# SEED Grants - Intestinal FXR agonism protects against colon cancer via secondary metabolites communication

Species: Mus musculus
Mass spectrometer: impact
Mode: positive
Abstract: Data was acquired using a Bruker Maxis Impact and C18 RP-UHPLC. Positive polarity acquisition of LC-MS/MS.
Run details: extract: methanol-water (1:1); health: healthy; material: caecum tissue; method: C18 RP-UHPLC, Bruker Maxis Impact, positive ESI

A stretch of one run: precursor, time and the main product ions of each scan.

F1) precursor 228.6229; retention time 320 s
```text
103.0563 8.48
129.0320 9.08
131.0707 6.77
165.0688 14.14
166.0759 24.67
167.0848 7.59
181.0868 11.54
183.1012 100.00
184.1073 13.13
199.0701 14.66
```

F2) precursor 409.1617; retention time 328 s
```text
95.0867 8.91
131.0866 6.63
132.1034 7.46
213.1653 8.83
222.1295 6.42
247.1662 6.42
289.1018 11.56
353.2430 9.32
355.2650 11.47
409.1614 100.00
```

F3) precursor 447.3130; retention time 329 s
```text
145.1000 8.44
197.1210 9.99
209.1331 9.96
236.1573 11.72
251.1803 53.08
269.1906 100.00
270.1917 21.15
271.2040 7.64
429.3011 8.09
447.3194 35.96
```

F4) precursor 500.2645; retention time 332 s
```text
159.1177 5.56
196.1075 5.60
197.1179 56.10
198.1245 11.72
210.1279 11.83
211.1338 100.00
212.1390 23.54
374.1958 22.33
402.1884 5.34
500.2635 35.55
```

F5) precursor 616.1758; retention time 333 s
```text
498.1498 3.09
555.1667 3.11
556.1700 1.49
557.1626 43.92
558.1651 14.89
559.1672 2.87
614.1806 5.86
616.1754 100.00
```

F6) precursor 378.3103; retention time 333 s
```text
95.0602 4.83
240.2716 3.56
303.2802 4.60
305.2946 100.00
306.2977 28.59
317.2989 4.58
332.3039 43.36
333.3017 14.03
334.3168 16.22
378.3099 38.70
```

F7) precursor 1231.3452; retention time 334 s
```text
498.1496 3.90
571.1790 19.71
572.1806 6.45
597.1572 4.65
613.1748 6.60
615.1681 100.00
616.1738 50.24
617.1757 10.88
1229.3475 6.37
1231.3442 51.61
```

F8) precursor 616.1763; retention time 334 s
```text
498.1495 3.32
543.1469 1.02
555.1665 3.35
556.1691 1.17
557.1625 47.39
558.1660 16.52
559.1686 3.24
614.1802 5.98
616.1758 100.00
```

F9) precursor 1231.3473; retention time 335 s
```text
498.1508 4.71
571.1777 17.15
572.1836 9.17
597.1557 5.34
613.1738 5.06
615.1678 100.00
616.1724 42.24
617.1758 11.43
1229.3496 4.37
1231.3489 46.88
```

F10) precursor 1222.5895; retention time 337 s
```text
203.1007 8.81
229.1199 7.41
244.1006 8.72
499.1869 7.73
599.3780 8.00
616.1766 100.00
617.1799 35.23
618.1829 22.19
634.1936 7.06
1220.3950 6.56
```

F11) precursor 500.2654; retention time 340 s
```text
211.0985 2.95
212.1047 32.57
213.1088 4.28
226.1214 6.57
227.1282 100.00
228.1316 13.59
274.1433 4.93
500.2624 16.03
```

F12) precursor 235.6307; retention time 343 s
```text
147.0430 3.97
163.0633 5.92
166.0763 3.94
169.0895 4.61
181.0867 6.57
182.0957 12.76
183.1018 100.00
184.1064 16.22
197.1176 36.94
198.1226 8.04
```

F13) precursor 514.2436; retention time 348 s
```text
164.0713 12.32
199.0970 40.67
211.1352 12.72
225.1124 100.00
226.1196 11.58
241.1072 58.79
242.1124 10.57
274.1434 75.39
275.1479 17.87
512.3350 10.50
```

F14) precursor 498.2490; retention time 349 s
```text
182.0943 2.55
183.1021 37.48
184.0869 7.95
184.1031 5.71
224.1069 6.29
225.1125 100.00
226.1159 14.53
```

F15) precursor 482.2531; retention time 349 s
```text
196.1108 13.16
197.1180 100.00
198.1206 14.00
210.1253 6.13
211.1327 97.07
212.1361 19.43
277.1870 2.25
464.2432 2.36
467.2314 3.20
482.2531 49.00
```

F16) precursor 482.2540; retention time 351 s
```text
105.0720 2.73
196.1099 9.10
197.1177 100.00
198.1216 15.70
210.1287 3.78
211.0984 4.79
211.1343 71.24
212.1376 13.92
468.2352 4.05
482.2570 42.92
```

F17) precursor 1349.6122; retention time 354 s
```text
226.1547 18.23
254.1503 62.74
358.1450 15.39
466.2292 100.00
467.2308 24.46
641.3303 33.25
699.3369 16.33
813.3339 16.17
853.4132 65.87
854.4126 31.32
```

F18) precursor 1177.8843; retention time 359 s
```text
339.2667 5.67
357.2777 100.00
358.2816 25.88
359.2857 2.72
375.2881 11.70
376.2911 2.76
785.5905 7.90
786.5938 3.96
```

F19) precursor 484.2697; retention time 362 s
```text
196.1120 6.23
197.1179 94.34
198.1214 13.96
210.1269 4.10
211.1335 100.00
212.1374 17.86
469.2463 6.54
484.2695 85.30
```

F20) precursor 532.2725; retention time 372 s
```text
196.1140 7.67
197.1170 47.29
198.1242 11.00
210.1279 9.22
211.1339 100.00
212.1366 26.17
440.2800 9.65
529.3668 12.43
530.3726 6.54
532.2673 5.22
```

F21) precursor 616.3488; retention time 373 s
```text
140.0661 20.12
197.1155 35.17
207.0028 20.25
211.1288 20.25
286.0660 71.18
511.3000 18.99
553.2844 18.84
557.1603 100.00
572.3598 18.14
613.4117 22.92
```

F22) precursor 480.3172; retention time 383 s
```text
149.0942 6.33
151.9877 6.22
189.1712 4.27
197.1163 11.79
211.1350 4.80
325.2755 8.12
351.0494 4.04
361.8131 5.43
478.4404 5.10
480.3155 100.00
```

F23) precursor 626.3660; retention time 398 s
```text
207.0065 4.67
292.2983 29.81
293.3027 5.43
477.9932 4.74
478.9989 4.55
534.3134 9.86
541.0104 16.86
559.0164 6.41
623.0322 100.00
624.0363 43.14
```

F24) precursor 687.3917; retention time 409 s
```text
195.0023 2.15
203.9947 1.78
259.0803 3.24
308.2527 2.28
341.1095 1.83
347.0885 2.25
467.0593 1.90
527.7366 1.80
563.6605 2.18
687.3948 100.00
```

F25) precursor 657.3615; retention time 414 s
```text
98.9876 25.54
109.0267 17.58
155.0110 33.30
171.0052 20.26
173.0210 35.55
207.0051 100.00
225.0140 18.44
243.0274 34.08
281.0392 29.30
317.0608 25.56
```

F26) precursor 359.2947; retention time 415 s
```text
93.0691 60.17
95.0876 88.20
105.0673 64.66
121.1042 71.57
135.1164 100.00
150.0560 81.74
162.1288 71.97
177.1288 73.99
294.9473 67.92
359.2903 72.75
```

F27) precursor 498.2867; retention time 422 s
```text
196.1129 2.71
197.1179 45.70
198.1212 8.06
210.1275 2.78
211.1336 100.00
212.1372 17.19
483.2632 3.02
498.2845 31.76
```

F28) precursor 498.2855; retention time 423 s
```text
196.1113 2.91
197.1178 49.98
198.1213 6.96
210.1274 4.07
211.1334 100.00
212.1371 17.33
483.2608 2.34
498.2847 35.77
```

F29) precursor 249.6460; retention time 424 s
```text
146.0601 4.92
177.0767 2.94
182.0952 3.68
183.1056 4.05
196.1116 6.74
197.1182 100.00
198.1211 17.08
211.1324 14.71
212.1396 4.50
```

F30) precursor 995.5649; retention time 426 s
```text
210.1279 8.69
211.1335 100.00
212.1367 13.59
497.2799 6.95
498.2861 88.43
499.2888 28.88
500.2894 3.58
```
